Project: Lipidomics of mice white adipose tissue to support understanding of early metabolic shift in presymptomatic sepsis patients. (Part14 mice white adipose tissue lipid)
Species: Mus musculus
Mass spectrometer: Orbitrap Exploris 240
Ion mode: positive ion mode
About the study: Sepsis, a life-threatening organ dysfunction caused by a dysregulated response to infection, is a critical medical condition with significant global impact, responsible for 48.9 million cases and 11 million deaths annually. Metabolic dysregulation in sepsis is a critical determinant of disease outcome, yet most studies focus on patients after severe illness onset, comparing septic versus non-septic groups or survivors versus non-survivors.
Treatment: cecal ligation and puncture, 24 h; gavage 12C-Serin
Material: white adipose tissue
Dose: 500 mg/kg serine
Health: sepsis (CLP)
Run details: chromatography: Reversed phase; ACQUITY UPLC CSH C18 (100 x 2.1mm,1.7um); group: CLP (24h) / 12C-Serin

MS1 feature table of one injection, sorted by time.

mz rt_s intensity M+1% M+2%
708.613 815 8.2e5 57 -
694.598 815 6.3e5 41 -
701.409 815 5.4e5 37 -
1386.194 815 4.2e5 - -
654.559 815 4.1e5 - -
716.583 815 3.7e5 - -
631.490 815 3.3e5 - -
304.300 815 3.3e5 - -
1345.239 815 3.1e5 108 56
685.204 815 2.7e5 - -
371.240 815 2.2e5 - -
1058.255 815 1.4e6 73 84
1007.345 815 1.3e6 - -
889.232 815 1.0e6 - -
686.573 815 9.7e5 - -
1114.319 815 5.5e5 - -
691.528 815 4.8e5 - -
528.411 815 2.5e5 - -
730.574 816 2.3e6 42 -
1016.263 816 1.1e6 - -
993.188 816 9.6e5 - -
993.329 816 7.2e5 - -
893.299 817 2.6e6 80 61
650.571 817 1.5e6 - -
890.233 817 9.9e5 89 -
892.297 817 2.5e6 - -
1370.364 817 1.3e6 103 105
341.017 817 4.7e5 - -
299.062 818 2.7e6 - -
1111.292 818 2.4e6 101 77
1250.283 818 2.3e6 113 103
1147.543 818 2.1e6 - -
268.978 818 1.7e6 - -
360.028 818 1.6e6 - -
1131.307 818 1.5e6 69 -
1172.253 818 1.4e6 - -
287.086 818 1.4e6 - -
685.436 818 1.3e6 - -
286.827 818 1.2e6 - -
1161.342 818 1.1e6 - -
